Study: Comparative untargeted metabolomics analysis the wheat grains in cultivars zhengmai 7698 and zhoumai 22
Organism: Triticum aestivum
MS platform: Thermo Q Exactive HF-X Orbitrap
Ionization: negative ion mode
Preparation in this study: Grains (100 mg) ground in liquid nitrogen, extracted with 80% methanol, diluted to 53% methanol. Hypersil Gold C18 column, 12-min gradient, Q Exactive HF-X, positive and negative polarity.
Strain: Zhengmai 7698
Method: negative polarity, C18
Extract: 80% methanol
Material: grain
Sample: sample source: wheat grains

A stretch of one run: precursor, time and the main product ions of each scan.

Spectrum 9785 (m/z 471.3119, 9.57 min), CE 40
# mass RA
60.9842 10
300.9920 100
409.3159 19
427.3207 47
471.3119 86

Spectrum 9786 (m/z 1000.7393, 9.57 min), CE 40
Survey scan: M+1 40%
# mass RA
78.9583 12
122.0138 10
213.9309 100
213.9566 85
214.0153 11
279.2325 72
301.0093 34
362.9815 11
625.3878 10
1000.7463 54

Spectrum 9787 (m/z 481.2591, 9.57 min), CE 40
# mass RA
78.9578 17
224.0690 7
255.2327 47
256.2361 100

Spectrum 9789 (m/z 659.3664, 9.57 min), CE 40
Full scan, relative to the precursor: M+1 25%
# mass RA
59.0131 7
214.0151 100
279.2332 69
300.9815 24
379.1279 11
397.1388 7
405.9912 6
568.5273 8
610.7704 6

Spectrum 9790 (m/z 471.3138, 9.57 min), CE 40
# mass RA
58.9845 9
109.0645 10
273.1541 14
300.9982 100
373.0999 10
409.3134 11
427.3233 49
451.1856 11
461.0800 9
471.3111 83

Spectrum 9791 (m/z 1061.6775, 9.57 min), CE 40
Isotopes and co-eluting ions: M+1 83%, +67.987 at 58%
# mass RA
145.0699 20
300.9829 100
345.8586 16
368.0158 16
480.3112 18
590.6338 17

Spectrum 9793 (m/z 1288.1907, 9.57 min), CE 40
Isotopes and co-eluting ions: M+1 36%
# mass RA
89.1016 13
112.9839 15
161.9493 11
220.1739 13
269.7659 12
300.9880 100
376.9463 13
677.4245 12
709.5266 21

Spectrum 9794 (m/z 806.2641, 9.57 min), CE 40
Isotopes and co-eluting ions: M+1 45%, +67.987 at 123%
# mass RA
245.7313 28
300.9444 33
301.0020 100
645.2012 28

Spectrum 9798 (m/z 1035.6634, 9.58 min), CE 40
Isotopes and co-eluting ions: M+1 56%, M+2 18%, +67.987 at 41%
# mass RA
168.0443 9
255.2329 94
300.9763 56
301.0175 16
453.9632 8
480.3098 100
540.3339 14
710.6613 26

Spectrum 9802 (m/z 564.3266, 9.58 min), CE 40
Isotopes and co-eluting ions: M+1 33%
# mass RA
78.9585 12
224.0722 8
253.0948 7
279.2331 82
281.2491 19
282.2522 38
300.9709 21
301.0144 15
504.3102 100

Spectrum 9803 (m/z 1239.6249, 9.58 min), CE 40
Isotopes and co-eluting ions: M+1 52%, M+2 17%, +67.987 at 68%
# mass RA
112.9846 100
248.9604 20
300.9724 41
301.0135 20
509.2763 11
711.1253 12
775.9319 14
905.0962 12
1026.0343 12

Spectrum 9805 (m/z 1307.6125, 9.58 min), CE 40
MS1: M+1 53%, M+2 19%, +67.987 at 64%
# mass RA
103.9984 18
112.9847 100
113.0435 16
149.0016 16
180.9721 22
248.9592 61
300.9715 81
301.0355 53
316.9481 26
345.8824 19
413.0942 15
490.9038 17
614.1102 17
973.0884 19

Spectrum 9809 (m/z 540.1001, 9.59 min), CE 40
# mass RA
78.9578 7
224.0720 6
255.2330 81
300.9804 6
480.3099 100

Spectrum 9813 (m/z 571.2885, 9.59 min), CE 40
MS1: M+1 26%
# mass RA
78.9579 27
96.9693 8
152.9950 32
241.0136 22
255.2326 52
300.9696 13
301.0111 13
315.0524 8
406.4847 5
558.8886 5
571.2881 100

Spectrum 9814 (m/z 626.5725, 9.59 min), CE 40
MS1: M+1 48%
# mass RA
58.0016 9
77.0527 8
111.0972 7
281.2878 19
300.9665 17
301.0081 29
305.8933 8
327.2929 17
602.5101 8
626.5758 100

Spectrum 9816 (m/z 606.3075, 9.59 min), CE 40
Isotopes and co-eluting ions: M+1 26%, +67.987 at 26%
# mass RA
104.0672 8
110.9747 100
161.1846 8
253.8028 8
300.9511 11
301.0124 18
339.1602 8
455.4315 8
496.8080 9

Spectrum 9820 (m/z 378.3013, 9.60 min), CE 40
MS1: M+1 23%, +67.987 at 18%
# mass RA
116.0705 97
146.9602 13
174.9554 30
242.9437 8
378.3015 100

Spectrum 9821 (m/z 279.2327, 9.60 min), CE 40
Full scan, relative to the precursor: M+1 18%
# mass RA
163.1813 1
190.9930 1
211.0001 1
218.9871 1
238.9934 2
259.0003 1
279.2335 100

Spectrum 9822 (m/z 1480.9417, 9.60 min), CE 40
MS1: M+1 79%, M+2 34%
# mass RA
109.9896 12
255.2328 100
279.2322 17
300.9609 20
301.0022 69
480.3115 92
550.9596 10
709.6970 23
806.8142 12
1006.9306 11

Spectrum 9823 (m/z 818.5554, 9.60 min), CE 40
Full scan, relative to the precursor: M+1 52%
# mass RA
279.2354 12
300.9943 100
551.0065 8
629.8964 9
714.2562 13
714.4067 16

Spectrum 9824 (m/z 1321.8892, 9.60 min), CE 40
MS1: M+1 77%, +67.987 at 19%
# mass RA
95.9930 13
106.1037 14
255.2334 42
279.2336 44
300.9672 68
301.0119 100
381.3385 51
437.0763 15
480.3097 31
628.7193 18
715.2134 28
715.3585 34
766.5394 35
797.3477 16

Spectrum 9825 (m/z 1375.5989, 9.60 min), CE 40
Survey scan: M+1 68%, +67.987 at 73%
# mass RA
112.9846 55
180.9726 13
248.9607 37
281.0773 11
300.8538 11
300.9473 22
300.9964 100
403.8906 9
715.2467 17
715.4213 15

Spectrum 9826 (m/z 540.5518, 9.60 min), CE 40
# mass RA
78.9579 9
224.0690 7
255.2330 85
480.3098 100

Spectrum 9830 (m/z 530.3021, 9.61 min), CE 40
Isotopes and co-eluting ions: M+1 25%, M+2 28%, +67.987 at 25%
# mass RA
78.9585 10
214.1414 14
214.1673 35
224.0709 6
255.2055 4
255.2331 100
300.9937 13
480.3095 99

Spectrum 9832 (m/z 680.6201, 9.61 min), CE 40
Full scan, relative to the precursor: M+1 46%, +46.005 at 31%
# mass RA
73.0287 4
82.8975 4
112.9928 4
222.7980 4
223.2089 8
236.8601 4
253.2194 9
265.2181 5
300.9885 32
337.3482 37
367.3640 4
383.3524 20
426.4027 5
680.6216 100

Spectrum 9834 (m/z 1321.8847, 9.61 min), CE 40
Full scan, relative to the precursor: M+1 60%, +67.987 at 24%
# mass RA
255.2331 23
279.2319 24
300.9543 23
301.0048 100
316.0611 15
335.3308 13
381.3367 28
480.3070 19
592.3405 13
715.0142 17
715.2089 15
739.9084 14
766.5449 23
1111.2933 13

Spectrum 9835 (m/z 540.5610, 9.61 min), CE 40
# mass RA
78.9578 8
216.1795 7
224.0687 9
255.2329 89
480.3096 100

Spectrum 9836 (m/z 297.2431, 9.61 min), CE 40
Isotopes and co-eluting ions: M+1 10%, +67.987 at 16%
# mass RA
71.0495 4
92.9270 3
132.9816 4
149.0089 18
160.9774 7
228.9916 5
251.2404 4
253.2538 16
256.9876 8
264.9894 10
276.9947 7
279.2365 5
281.0185 3
297.2435 100

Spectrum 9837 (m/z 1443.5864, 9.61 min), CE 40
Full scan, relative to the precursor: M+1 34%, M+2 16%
# mass RA
112.9839 50
157.9238 17
216.1577 17
248.9613 34
300.9799 100
311.8432 16
316.9471 32
625.2092 17
709.8790 30
791.7618 17
824.7920 20

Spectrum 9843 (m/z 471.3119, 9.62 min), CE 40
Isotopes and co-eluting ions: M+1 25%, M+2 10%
# mass RA
83.0496 8
109.0648 32
125.0610 8
241.1459 5
300.9797 18
355.2999 24
383.3396 7
409.3151 5
427.3228 47
471.3124 100

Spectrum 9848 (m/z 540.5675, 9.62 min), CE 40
# mass RA
78.9578 12
224.0694 9
255.2329 100
300.9856 8
480.3099 75

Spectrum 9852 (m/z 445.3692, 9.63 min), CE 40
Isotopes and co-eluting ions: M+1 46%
# mass RA
81.0335 24
104.9529 15
112.9855 7
123.0441 97
240.9321 9
241.2191 4
281.2487 36
300.9853 16
445.3745 100

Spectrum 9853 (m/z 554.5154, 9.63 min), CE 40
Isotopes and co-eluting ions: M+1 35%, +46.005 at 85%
# mass RA
183.8312 2
214.1245 39
225.2235 5
237.2228 5
254.2495 11
255.2330 22
267.2335 22
280.2660 9
296.2592 15
298.2757 22
300.9960 10
310.2755 19
508.5344 2
554.5156 100

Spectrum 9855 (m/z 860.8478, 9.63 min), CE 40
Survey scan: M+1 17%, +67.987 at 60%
# mass RA
196.8539 13
300.9787 100
711.0200 40
768.0783 13
811.6436 15

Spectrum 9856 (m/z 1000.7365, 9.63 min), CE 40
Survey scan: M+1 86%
# mass RA
78.9583 12
184.1449 5
184.2385 5
193.9962 6
279.2328 100
300.9627 13
301.0051 42
312.3367 6
579.2247 6
710.8433 10
710.9680 13
1000.7385 65

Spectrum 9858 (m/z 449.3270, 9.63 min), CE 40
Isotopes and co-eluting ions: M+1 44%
# mass RA
174.9561 5
214.1067 4
214.1358 6
214.1681 30
214.2032 15
234.7619 4
235.0285 4
300.9810 15
309.8509 4
335.3325 34
381.3373 100
449.3221 43

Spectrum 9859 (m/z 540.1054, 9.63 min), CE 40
# mass RA
78.9579 9
213.8751 32
224.0722 6
255.2331 59
300.9979 8
480.3099 100

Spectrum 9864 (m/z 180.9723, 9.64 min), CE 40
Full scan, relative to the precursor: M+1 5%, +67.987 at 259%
# mass RA
112.9846 100

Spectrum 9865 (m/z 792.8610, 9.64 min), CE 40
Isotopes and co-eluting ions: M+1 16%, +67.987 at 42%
# mass RA
112.9845 10
132.0473 11
161.0156 11
214.1981 100
214.2243 69
234.0900 12
300.9933 49
386.7695 12

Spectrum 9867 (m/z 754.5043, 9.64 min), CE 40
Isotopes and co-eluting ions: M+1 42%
# mass RA
78.9586 89
152.9971 76
213.7951 25
239.1113 27
277.2202 51
279.2372 74
295.2276 100
300.9666 55
301.0120 82
432.2551 23
545.3357 23
675.6638 23
710.5583 25
754.5118 54

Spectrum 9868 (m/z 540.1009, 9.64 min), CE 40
# mass RA
78.9579 8
224.0690 8
255.2329 90
300.9934 5
480.3097 100

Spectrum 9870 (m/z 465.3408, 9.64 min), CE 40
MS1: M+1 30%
# mass RA
77.0752 3
205.8250 3
213.8612 49
300.9774 11
337.1839 13
397.3333 19
424.9987 3
452.4416 3
465.3411 100

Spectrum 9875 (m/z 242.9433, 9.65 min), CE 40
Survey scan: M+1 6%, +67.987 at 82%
# mass RA
118.9652 13
146.9603 68
174.9554 100

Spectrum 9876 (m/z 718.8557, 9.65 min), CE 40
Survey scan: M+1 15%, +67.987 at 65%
# mass RA
67.9898 25
174.9571 33
258.9850 25
279.2353 40
300.9834 100
440.0136 27

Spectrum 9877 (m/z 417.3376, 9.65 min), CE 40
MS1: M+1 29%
# mass RA
108.0217 4
173.8741 2
175.8457 2
269.0928 2
301.0036 14
331.2697 5
347.2631 3
389.3476 6
399.2539 2
399.3272 11
417.3386 100

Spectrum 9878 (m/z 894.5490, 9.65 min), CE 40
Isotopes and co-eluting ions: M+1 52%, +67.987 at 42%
# mass RA
97.9057 19
112.9853 33
255.2957 19
300.9715 100
301.0150 66
468.5349 21
503.5722 19
710.1662 45

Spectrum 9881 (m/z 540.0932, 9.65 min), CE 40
# mass RA
78.9579 7
215.2487 12
224.0721 4
255.2330 59
480.3098 100

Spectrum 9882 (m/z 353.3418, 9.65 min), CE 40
# mass RA
62.9304 19
71.8900 18
96.9600 70
120.9620 49
148.9570 100
215.2324 81
215.2721 60
216.9469 54
266.9882 33
300.9748 24
304.9861 20
312.9950 31
333.0030 37
335.2997 21

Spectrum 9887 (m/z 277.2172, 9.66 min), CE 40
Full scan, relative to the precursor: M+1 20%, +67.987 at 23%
# mass RA
59.0130 1
192.9914 1
216.9916 1
228.9920 1
233.1941 1
236.9983 1
256.9836 1
259.2089 1
275.2047 1
277.2170 100

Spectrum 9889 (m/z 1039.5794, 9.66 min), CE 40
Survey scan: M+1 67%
# mass RA
111.9804 9
120.0023 9
175.0780 34
190.1020 27
247.1739 33
291.1635 26
300.9840 85
650.5654 12
710.8365 27
837.0634 11
861.1329 11
1039.5767 100

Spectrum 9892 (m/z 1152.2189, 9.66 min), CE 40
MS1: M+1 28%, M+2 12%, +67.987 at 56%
# mass RA
112.9850 100
300.9759 98
448.1401 70
672.2985 84

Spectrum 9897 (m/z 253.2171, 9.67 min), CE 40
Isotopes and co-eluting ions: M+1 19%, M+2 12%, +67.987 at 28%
# mass RA
64.9157 1
68.0537 1
116.9956 3
204.9905 2
212.9981 2
221.0848 1
232.9827 7
253.2173 100

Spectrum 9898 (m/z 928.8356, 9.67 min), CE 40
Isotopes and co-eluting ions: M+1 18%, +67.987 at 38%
# mass RA
219.1568 27
300.9674 62
301.0103 100
365.4494 24
377.2530 31
409.8707 29
710.3856 47

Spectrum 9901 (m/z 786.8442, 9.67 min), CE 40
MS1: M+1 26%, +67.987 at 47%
# mass RA
62.4260 16
74.8264 8
182.4306 8
199.5715 8
214.2058 27
214.2313 100
301.0095 19

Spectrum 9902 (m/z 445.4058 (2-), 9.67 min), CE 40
# mass RA
62.6447 26
81.0338 16
104.9528 48
112.9854 13
123.0441 71
172.9415 14
240.9337 22
241.2198 17
281.2520 22
300.9902 100
347.9670 10
377.2165 13
712.7216 15
712.8608 12

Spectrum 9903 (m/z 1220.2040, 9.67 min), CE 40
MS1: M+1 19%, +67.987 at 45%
# mass RA
112.9838 22
300.9658 35
301.0075 100
344.8795 22
535.2709 21
709.6870 25
709.8017 29
1171.8051 19
1200.0450 24

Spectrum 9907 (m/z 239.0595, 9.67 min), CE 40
# mass RA
74.9903 5
91.0220 6
102.9557 51
112.9857 5
223.0280 100

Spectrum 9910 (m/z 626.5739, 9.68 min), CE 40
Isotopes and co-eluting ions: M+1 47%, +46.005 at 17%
# mass RA
113.8710 5
117.9027 5
187.0164 6
255.2316 6
281.2844 34
300.9856 62
327.2970 16
597.8771 7
626.5732 100

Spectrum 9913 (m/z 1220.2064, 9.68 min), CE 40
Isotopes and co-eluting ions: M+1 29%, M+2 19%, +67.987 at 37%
# mass RA
112.9841 12
298.2498 10
300.9924 100
711.7551 29
939.3447 10

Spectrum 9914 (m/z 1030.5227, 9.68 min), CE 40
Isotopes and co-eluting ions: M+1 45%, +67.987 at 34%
# mass RA
89.0241 29
112.9861 24
116.0454 24
300.9704 100
301.0143 84
311.2082 27
710.7559 43

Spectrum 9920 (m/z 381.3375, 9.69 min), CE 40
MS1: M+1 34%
# mass RA
174.9567 3
176.9613 2
300.9722 2
301.0117 2
335.3323 32
340.9852 2
381.3379 100

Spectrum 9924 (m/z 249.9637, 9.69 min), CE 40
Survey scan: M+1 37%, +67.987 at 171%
# mass RA
112.9845 100
113.9879 89
181.9770 5

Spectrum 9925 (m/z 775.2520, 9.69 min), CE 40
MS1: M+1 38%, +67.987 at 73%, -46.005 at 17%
# mass RA
123.9302 41
152.9958 56
167.9927 43
244.1703 43
290.9765 49
300.9709 77
301.0105 100

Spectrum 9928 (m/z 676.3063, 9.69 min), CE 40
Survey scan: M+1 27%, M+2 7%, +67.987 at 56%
# mass RA
59.0248 10
112.9845 100
139.1180 16
176.0137 11
180.9733 20
222.9332 12
300.9817 57
402.2045 11

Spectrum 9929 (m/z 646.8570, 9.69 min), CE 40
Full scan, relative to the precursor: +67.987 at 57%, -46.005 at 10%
# mass RA
82.0437 14
285.1932 13
300.9918 100
437.3844 13

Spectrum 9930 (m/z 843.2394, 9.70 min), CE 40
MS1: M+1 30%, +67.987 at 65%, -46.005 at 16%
# mass RA
59.0130 54
72.0489 49
74.9782 42
74.9836 44
161.8943 44
301.0091 100
314.9312 47
538.1630 46

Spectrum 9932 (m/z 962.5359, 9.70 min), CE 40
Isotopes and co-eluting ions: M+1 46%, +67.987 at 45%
# mass RA
75.9940 15
198.2126 14
300.9920 100
439.8436 14
623.7656 15
710.9866 33

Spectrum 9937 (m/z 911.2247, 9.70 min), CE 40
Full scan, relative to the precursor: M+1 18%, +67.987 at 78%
# mass RA
77.0487 30
77.9866 28
300.9733 100
301.0246 73
427.0538 35
616.9274 32
808.6305 34

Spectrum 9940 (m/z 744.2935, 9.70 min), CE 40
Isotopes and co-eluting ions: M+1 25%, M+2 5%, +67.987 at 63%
# mass RA
112.9856 76
144.8628 18
281.2502 22
300.9929 100
460.5277 17
516.0189 18
536.5559 17
637.9737 16

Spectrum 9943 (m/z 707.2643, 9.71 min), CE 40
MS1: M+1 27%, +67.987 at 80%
# mass RA
77.0563 23
78.9586 19
300.9715 100
301.0152 64
571.2938 55

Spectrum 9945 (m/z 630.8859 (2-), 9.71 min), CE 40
# mass RA
112.9839 19
149.3347 13
152.9943 41
188.2920 12
261.2531 16
279.2329 89
300.9821 100
377.5352 13
710.9084 41

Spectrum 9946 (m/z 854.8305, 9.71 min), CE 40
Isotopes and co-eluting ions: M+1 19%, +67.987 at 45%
# mass RA
96.8897 23
187.7713 21
194.9599 20
300.9791 100
354.7401 28
653.7601 25

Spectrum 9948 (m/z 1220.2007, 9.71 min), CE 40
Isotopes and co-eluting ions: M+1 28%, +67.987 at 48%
# mass RA
123.1430 22
198.0704 27
300.9576 55
301.0130 100
665.7000 27
685.8759 27
995.4631 32
1023.8691 28

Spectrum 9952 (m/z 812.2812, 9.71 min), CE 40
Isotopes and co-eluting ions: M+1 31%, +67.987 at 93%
# mass RA
112.9854 27
248.9626 14
300.9986 100
454.7050 14
709.5019 22
709.6171 20

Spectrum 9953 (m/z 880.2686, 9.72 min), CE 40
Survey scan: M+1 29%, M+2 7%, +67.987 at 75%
# mass RA
112.9853 18
248.9622 12
300.9796 100
352.8284 10
547.0356 11
692.5397 10
711.3372 18
734.2565 12

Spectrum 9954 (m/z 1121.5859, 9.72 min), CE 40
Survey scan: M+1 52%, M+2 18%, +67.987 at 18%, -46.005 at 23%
# mass RA
112.9855 20
136.1413 12
165.8200 13
300.9843 100
331.9747 12
368.3330 11
709.5027 23
709.6266 16

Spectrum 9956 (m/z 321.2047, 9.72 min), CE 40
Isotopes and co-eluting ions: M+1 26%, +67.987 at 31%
# mass RA
174.9578 5
213.7892 52
253.2172 100
300.9986 19
321.2052 66

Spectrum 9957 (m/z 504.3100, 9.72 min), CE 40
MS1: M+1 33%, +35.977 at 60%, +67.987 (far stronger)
# mass RA
78.9585 10
224.0711 7
279.2332 100
300.9720 17
301.0154 10
504.3100 53

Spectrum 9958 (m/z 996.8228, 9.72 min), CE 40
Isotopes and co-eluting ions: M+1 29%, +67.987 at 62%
# mass RA
153.9482 8
219.2362 10
300.9755 100
301.0194 35
456.4566 9
597.5742 11
716.9755 37

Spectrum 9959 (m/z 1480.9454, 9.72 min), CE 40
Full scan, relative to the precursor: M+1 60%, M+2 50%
# mass RA
131.9607 18
178.0306 19
255.2321 51
300.9484 35
301.0045 100
447.3601 17
480.3060 28
716.9495 27

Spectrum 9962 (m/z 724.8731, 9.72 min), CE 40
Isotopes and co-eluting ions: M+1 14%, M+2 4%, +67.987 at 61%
# mass RA
68.9621 15
82.9551 16
112.9856 39
300.9771 100
301.0206 35
589.7890 17
615.8582 20
710.0056 21
710.1273 32

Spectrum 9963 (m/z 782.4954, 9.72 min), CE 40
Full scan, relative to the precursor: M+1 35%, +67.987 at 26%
# mass RA
78.9583 18
152.9957 20
217.0737 18
217.9304 100
255.2368 47
273.0505 14
279.2375 30
300.9884 34
328.2426 15
363.1186 15
411.1465 17
714.5181 34

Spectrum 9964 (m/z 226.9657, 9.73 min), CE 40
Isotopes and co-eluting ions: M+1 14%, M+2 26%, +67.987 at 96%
# mass RA
70.9982 5
86.9936 8
92.9954 4
102.9879 15
114.9877 14
130.9827 86
142.9935 10
158.9778 100
163.0003 7
178.9948 11
181.0731 5
206.9898 8

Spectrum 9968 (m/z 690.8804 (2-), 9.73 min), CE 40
# mass RA
100.8380 9
144.0603 11
152.9944 24
155.5190 11
159.1259 11
171.1013 21
214.3413 100
214.3672 43
255.2323 71
276.3764 9
300.9990 34
343.0959 10
640.7707 11
1274.1193 11

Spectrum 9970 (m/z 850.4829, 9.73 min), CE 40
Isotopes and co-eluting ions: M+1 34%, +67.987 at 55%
# mass RA
59.0600 27
126.9968 27
156.0329 28
300.9615 41
301.0088 100
448.0857 38

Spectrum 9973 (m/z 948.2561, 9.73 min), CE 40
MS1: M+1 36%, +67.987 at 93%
# mass RA
83.1021 7
159.2033 9
213.9102 41
213.9367 100
301.0069 28

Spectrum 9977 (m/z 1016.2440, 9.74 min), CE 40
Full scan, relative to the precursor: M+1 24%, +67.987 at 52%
# mass RA
112.9854 8
214.1385 100
300.9737 21
548.9238 7
561.5587 7
931.1036 8

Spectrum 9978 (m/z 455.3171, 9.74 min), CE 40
# mass RA
107.0501 11
109.0647 70
112.9845 55
114.9900 23
180.9741 10
213.9561 79
213.9822 15
248.9632 14
250.9696 16
301.0017 22
301.2593 19
411.3309 14
429.3421 10
455.3207 100

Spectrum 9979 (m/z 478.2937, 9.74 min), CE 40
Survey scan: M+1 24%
# mass RA
78.9579 65
96.9693 7
97.0530 4
106.9368 5
139.0326 5
152.9955 24
171.0079 19
281.2529 8
300.9968 8
327.6955 5
410.2443 8
452.8939 6
478.2944 100

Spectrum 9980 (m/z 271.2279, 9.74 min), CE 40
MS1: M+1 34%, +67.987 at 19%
# mass RA
76.0353 4
92.9953 4
119.1151 4
159.0641 4
187.0009 4
204.9916 9
225.2221 41
250.9962 9
271.2279 100

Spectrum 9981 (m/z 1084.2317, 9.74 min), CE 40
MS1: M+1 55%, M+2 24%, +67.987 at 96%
# mass RA
136.1602 20
213.8466 17
215.8625 18
300.9418 41
300.9974 100
711.5363 31
